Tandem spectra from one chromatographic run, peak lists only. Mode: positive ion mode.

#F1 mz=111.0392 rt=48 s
82.9990 = 709
87.0015 = 579
88.0188 = 999
91.0054 = 180
91.0244 = 509
99.0121 = 80
99.0418 = 150
100.0294 = 739
101.0300 = 639
111.0393 = 340

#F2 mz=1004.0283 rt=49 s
156.9841 = 232
184.0994 = 341
496.0105 = 188
519.5038 = 257
521.8491 = 188
559.8173 = 336
575.8234 = 292
643.7015 = 168
652.7562 = 331
714.8078 = 158
788.0751 = 247
803.0233 = 198
830.9899 = 242
835.1440 = 232
868.1583 = 267
910.6573 = 158
921.9885 = 247
942.5709 = 163
943.9953 = 999
944.9846 = 410
945.9873 = 213
950.9386 = 168

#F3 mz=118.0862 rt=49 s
80.9436 = 341
100.0493 = 285
118.0846 = 999

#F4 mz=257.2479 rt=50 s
83.0660 = 385
89.0569 = 281
96.0866 = 281
97.0987 = 450
103.0703 = 202
103.0946 = 411
117.0919 = 366
137.1265 = 333
139.1124 = 281
173.0941 = 464
173.1464 = 274
184.0751 = 287
191.1654 = 372
213.0080 = 248
213.1705 = 307
221.1205 = 255
225.0368 = 229
238.9084 = 320
239.1420 = 620
240.9684 = 359
241.1567 = 392
257.2512 = 999

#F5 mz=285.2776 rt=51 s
83.0225 = 556
89.0587 = 427
97.1008 = 491
131.1020 = 467
147.1671 = 467
157.1012 = 459
158.8351 = 491
201.1657 = 443
216.1470 = 604
216.2026 = 290
223.2094 = 411
228.9362 = 644
238.8868 = 234
243.9554 = 379
244.8847 = 443
251.1806 = 314
285.2746 = 999

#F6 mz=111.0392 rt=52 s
79.0164 = 545
87.0034 = 595
88.0235 = 545
90.0087 = 793
90.9447 = 347
96.0087 = 528
97.0242 = 479
98.9824 = 140
99.0110 = 999

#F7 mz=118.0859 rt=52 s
91.0509 = 160
118.0875 = 999

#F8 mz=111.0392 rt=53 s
87.0044 = 913
88.0019 = 370
88.0243 = 669
96.0126 = 543
99.0140 = 999
100.0314 = 661

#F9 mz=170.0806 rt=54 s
83.8833 = 408
134.0341 = 592
146.0287 = 802
147.9592 = 802
153.0980 = 999
153.1275 = 579
159.1636 = 473

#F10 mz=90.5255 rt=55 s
79.0141 = 688
88.0211 = 999
90.5262 = 422

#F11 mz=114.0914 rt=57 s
83.0279 = 126
114.0894 = 999

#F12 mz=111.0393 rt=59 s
77.9966 = 266
87.0029 = 809
88.0215 = 456
89.0944 = 60
96.0087 = 369
97.0261 = 304
99.0136 = 999
106.0134 = 342
106.0327 = 711
111.0372 = 358

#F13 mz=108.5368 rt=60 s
86.9996 = 799
96.0087 = 999
99.1209 = 314
100.0771 = 471
100.9441 = 899

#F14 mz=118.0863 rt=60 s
96.0145 = 261
118.0870 = 999

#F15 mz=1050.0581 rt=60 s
76.8718 = 418
129.0519 = 999
129.0705 = 336
130.0571 = 581
520.8184 = 309
571.7755 = 536
591.5131 = 418
674.1741 = 445
698.8465 = 345
757.7675 = 381
779.5982 = 490
845.6089 = 390
910.6569 = 490
922.0303 = 263
924.0113 = 472
943.9905 = 672
979.6761 = 481
1005.9646 = 654
1006.0970 = 390
1006.9169 = 281
1012.4883 = 418
1023.9445 = 263

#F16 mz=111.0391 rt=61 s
79.0182 = 458
87.0033 = 328
88.0224 = 938
97.0279 = 488
99.0111 = 999
106.0318 = 381

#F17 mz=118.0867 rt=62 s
98.9547 = 298
99.9499 = 309
100.0254 = 486
118.0881 = 999

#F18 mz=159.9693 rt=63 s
95.0837 = 190
97.9703 = 290
112.9558 = 140
113.0615 = 380
113.0911 = 210
113.9722 = 145
114.9548 = 130
119.0684 = 345
125.9882 = 240
128.9486 = 290
141.9560 = 300
143.1125 = 55
154.9953 = 280
155.0646 = 65
159.9714 = 999

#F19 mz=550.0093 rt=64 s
151.9808 = 418
241.0393 = 318
255.9256 = 554
295.1967 = 272
344.4116 = 127
405.9730 = 445
407.0552 = 54
408.2312 = 309
445.1218 = 227
464.2639 = 409
472.2436 = 281
518.9962 = 618
526.9813 = 381
527.5042 = 427
527.9883 = 999
528.9937 = 381
538.4959 = 627

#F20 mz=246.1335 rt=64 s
121.0637 = 760
201.0698 = 549
206.9930 = 422
231.9358 = 999
233.0877 = 577
235.2109 = 352

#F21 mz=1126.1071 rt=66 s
188.0699 = 266
189.0796 = 224
191.0061 = 185
203.0594 = 428
203.0877 = 224
205.0991 = 999
339.9293 = 285
490.8970 = 185
570.7781 = 152
574.7412 = 138
574.8080 = 166
684.5583 = 209
808.0225 = 152
820.6332 = 100
854.0416 = 147
921.9929 = 309
922.1760 = 124
924.0060 = 143
943.9954 = 599
1005.6503 = 157
1013.7674 = 285
1060.4541 = 190

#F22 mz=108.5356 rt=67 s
77.9967 = 256
86.0032 = 400
87.0034 = 999
89.0194 = 443
89.9597 = 237
95.0063 = 362
96.0088 = 493
97.0263 = 144

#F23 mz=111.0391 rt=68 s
77.9966 = 362
87.0015 = 999
90.0068 = 362
97.0267 = 409
99.0111 = 369
100.1388 = 268

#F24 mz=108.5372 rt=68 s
77.9984 = 888
79.0500 = 430
79.0871 = 361
86.0076 = 985
87.0053 = 805
88.0243 = 999
89.9596 = 694
90.9476 = 680
96.0048 = 874

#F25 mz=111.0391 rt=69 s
87.0053 = 999
95.0101 = 797
96.0184 = 619
98.9191 = 455
99.0107 = 683
99.9916 = 557
106.0298 = 771
108.0185 = 911

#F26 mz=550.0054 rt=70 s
115.9588 = 999
131.9776 = 500
143.0983 = 310
220.0517 = 419
227.9216 = 378
233.9747 = 310
249.0585 = 189
300.8626 = 108
316.8235 = 216
382.2572 = 115
435.1253 = 317
462.6933 = 182
470.9744 = 297
482.9699 = 419
525.8937 = 243
526.9943 = 695
529.7713 = 209
530.2381 = 331
535.1337 = 223

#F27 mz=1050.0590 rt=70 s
126.0294 = 352
129.0509 = 999
227.1021 = 237
254.9756 = 208
382.9221 = 306
418.8143 = 196
444.9164 = 318
477.8502 = 248
534.6417 = 254
598.8558 = 399
612.9187 = 312
704.5179 = 225
729.5948 = 185
764.7498 = 300
854.6511 = 179
871.6758 = 266
908.8461 = 237
922.0002 = 208
943.9933 = 202
957.0353 = 225
971.7155 = 191
1046.9794 = 185

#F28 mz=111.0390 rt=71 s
74.9286 = 645
78.0001 = 722
79.0200 = 999
82.0167 = 907
87.0052 = 999
99.0114 = 983
99.0556 = 230

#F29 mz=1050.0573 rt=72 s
129.0515 = 999
132.1124 = 252
277.1270 = 160
301.1352 = 133
462.8559 = 179
556.8016 = 179
614.8644 = 174
631.5036 = 202
648.7548 = 165
655.9902 = 137
707.2010 = 220
728.8810 = 188
753.8763 = 179
834.7015 = 211
875.5599 = 225
922.0486 = 119
922.5558 = 202
963.1273 = 197
1002.3930 = 147
1005.9907 = 183
1047.9060 = 165
1048.0090 = 133

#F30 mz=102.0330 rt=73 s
79.0158 = 999
88.0246 = 654
97.0260 = 474
100.0354 = 198

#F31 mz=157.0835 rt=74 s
89.0643 = 973
97.0653 = 845
139.9890 = 999
141.0534 = 704

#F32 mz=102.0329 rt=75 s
79.0164 = 725
79.0323 = 95
88.0207 = 999
88.8881 = 321
97.0291 = 916

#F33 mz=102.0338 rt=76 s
79.0164 = 958
80.0198 = 791
87.9199 = 597
88.0230 = 971
97.0262 = 874
97.0497 = 999

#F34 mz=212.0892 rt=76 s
84.9554 = 363
95.0837 = 584
125.9828 = 460
130.0866 = 513
131.0906 = 433
144.9567 = 504
148.9425 = 513
149.0566 = 495
151.0705 = 477
151.1145 = 584
158.0794 = 442
170.9768 = 557
176.9257 = 230
187.9576 = 115
188.0012 = 380
194.9411 = 363
195.0993 = 531
195.1230 = 999
196.1253 = 389
203.8474 = 53
212.0880 = 628

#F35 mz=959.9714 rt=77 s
281.8328 = 152
317.2270 = 55
595.6881 = 55
616.0775 = 104
618.6707 = 104
656.9681 = 292
692.1099 = 133
704.8767 = 155
740.8605 = 26
759.9361 = 48
842.4787 = 155
867.7479 = 141
869.5291 = 44
894.8349 = 163
898.9786 = 74
915.1617 = 118
944.0236 = 78
947.4655 = 52
956.1315 = 104
957.9894 = 289
958.3518 = 44
959.9646 = 999

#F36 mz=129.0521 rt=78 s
100.0950 = 746
109.0374 = 919
118.0510 = 693
129.0537 = 999

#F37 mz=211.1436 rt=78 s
84.9573 = 403
123.1174 = 376
130.0842 = 504
133.0852 = 760
143.9986 = 568
151.0950 = 330
166.9767 = 467
168.9295 = 211
170.0786 = 440
173.9766 = 202
175.1073 = 440
194.9383 = 449
195.1160 = 367
211.1425 = 999

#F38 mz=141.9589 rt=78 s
82.0237 = 883
83.0243 = 999
85.0599 = 666
89.9615 = 840
97.0634 = 319

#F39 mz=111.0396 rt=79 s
83.0189 = 442
87.2928 = 145
97.0301 = 458
98.5130 = 999
99.5329 = 480

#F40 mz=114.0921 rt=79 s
96.0165 = 190
114.0898 = 999

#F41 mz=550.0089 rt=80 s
95.0081 = 383
115.9609 = 549
133.9719 = 375
239.9695 = 300
281.0224 = 416
285.9089 = 275
299.9220 = 408
316.9720 = 333
321.9356 = 408
376.8043 = 375
400.7587 = 275
401.1846 = 375
404.8202 = 241
417.4240 = 316
444.9749 = 358
447.1582 = 383
470.9958 = 333
526.9865 = 999
527.5132 = 558
531.1539 = 325
532.8825 = 300
538.9895 = 483

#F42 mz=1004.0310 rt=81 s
88.8899 = 165
204.0915 = 142
205.0839 = 145
402.7827 = 83
631.6030 = 161
655.8522 = 138
720.8308 = 161
830.0552 = 126
855.7609 = 185
860.6236 = 75
893.9842 = 87
911.9466 = 106
943.2902 = 118
943.9884 = 999
944.0862 = 193
944.1513 = 193
944.9810 = 157
945.1289 = 75
946.4372 = 102
947.9484 = 98
959.6440 = 106
985.0526 = 165

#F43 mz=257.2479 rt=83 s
83.0823 = 651
89.0588 = 908
107.0517 = 560
109.0997 = 454
117.0953 = 863
131.1135 = 757
170.9951 = 681
182.9845 = 908
201.0530 = 606
212.9442 = 772
220.9196 = 515
239.1512 = 999

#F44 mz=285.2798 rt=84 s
80.9436 = 954
97.0733 = 269
99.1170 = 388
103.0744 = 671
111.1158 = 999
117.0876 = 656
164.9255 = 567
206.8616 = 597
207.2019 = 805
242.8762 = 626
260.9109 = 567

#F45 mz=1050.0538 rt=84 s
129.0537 = 999
322.1999 = 346
501.0127 = 283
525.8576 = 393
533.8839 = 448
546.8179 = 574
629.0634 = 354
706.9476 = 315
725.0435 = 346
733.5203 = 598
763.8763 = 338
784.6802 = 283
895.9180 = 338
942.3208 = 417
943.9509 = 291
952.4903 = 291
959.9284 = 409
978.5570 = 354
993.3256 = 370
1005.9463 = 322
1011.8629 = 346
1031.3757 = 346

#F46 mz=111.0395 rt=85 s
74.9510 = 285
87.0015 = 357
88.0225 = 999
97.0301 = 219
98.0038 = 304
99.0167 = 347
105.0149 = 271
111.0372 = 319

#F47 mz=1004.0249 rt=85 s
234.1877 = 83
356.0034 = 189
379.8708 = 195
412.9362 = 116
440.7958 = 119
541.1057 = 89
562.7325 = 119
583.2217 = 179
659.7634 = 69
758.8242 = 179
763.1895 = 83
845.7249 = 89
884.7721 = 83
917.7859 = 119
921.9973 = 149
933.6993 = 63
943.9996 = 999
944.0850 = 119
944.9886 = 470
945.7776 = 73
945.9849 = 162
946.9518 = 99

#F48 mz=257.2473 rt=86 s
94.0726 = 841
103.0764 = 754
104.0758 = 859
111.0770 = 456
157.9845 = 911
181.0507 = 982
196.9977 = 771
198.0230 = 456
198.1237 = 999
204.0065 = 788
231.1040 = 561
239.0282 = 911
239.1596 = 684

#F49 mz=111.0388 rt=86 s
87.0054 = 321
88.0251 = 476
97.0301 = 269
99.0097 = 999

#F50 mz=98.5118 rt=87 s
88.0188 = 999
92.9309 = 874

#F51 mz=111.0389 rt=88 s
79.0182 = 310
86.9978 = 79
88.0225 = 231
96.9284 = 49
97.0223 = 350
98.9883 = 128
99.0127 = 999
100.0096 = 285

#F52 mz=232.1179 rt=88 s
87.0432 = 999
97.0615 = 396
172.0969 = 537
173.0026 = 421
180.0144 = 305
191.0335 = 528
215.2129 = 322

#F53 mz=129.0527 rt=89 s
94.0727 = 348
97.0145 = 403
97.1026 = 136
106.0354 = 410
111.0016 = 292
111.0393 = 310
111.0854 = 348
115.9974 = 323
129.0511 = 999

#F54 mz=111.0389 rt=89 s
77.9966 = 421
87.0029 = 542
88.0242 = 535
90.0087 = 535
91.0244 = 250
93.9455 = 428
96.0095 = 606
96.9166 = 335
97.0271 = 514
99.0135 = 999
100.0116 = 457
100.0294 = 293
100.9002 = 278
102.0276 = 350
105.0149 = 143
105.9255 = 78

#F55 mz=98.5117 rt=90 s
79.0165 = 190
88.0191 = 999

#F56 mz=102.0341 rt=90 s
79.0173 = 602
88.0227 = 999
89.0231 = 350
97.0319 = 364

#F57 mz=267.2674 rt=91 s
81.0688 = 427
82.0743 = 718
85.1076 = 245
97.1007 = 999
129.1022 = 472
166.0891 = 400
173.0444 = 354
185.9707 = 154
242.9041 = 472
249.2060 = 500
251.2059 = 381
261.9072 = 363
267.2652 = 354

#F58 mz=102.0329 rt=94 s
79.0377 = 883
88.0229 = 767
97.0290 = 999

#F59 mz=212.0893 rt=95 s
109.0603 = 387
130.0856 = 486
130.1093 = 306
133.0899 = 432
151.0975 = 567
152.0692 = 522
154.9039 = 414
162.0027 = 459
177.1665 = 144
187.9741 = 333
193.1524 = 369
194.0762 = 279
194.9524 = 450
196.1254 = 351
201.0051 = 531
212.0861 = 999

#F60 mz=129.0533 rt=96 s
111.0749 = 657
111.9734 = 842
118.0381 = 999
119.8376 = 485
129.0502 = 728

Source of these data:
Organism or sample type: Homo sapiens
Mass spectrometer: maXis
Method: C18 positive ESI, maXis Q-TOF
Dataset: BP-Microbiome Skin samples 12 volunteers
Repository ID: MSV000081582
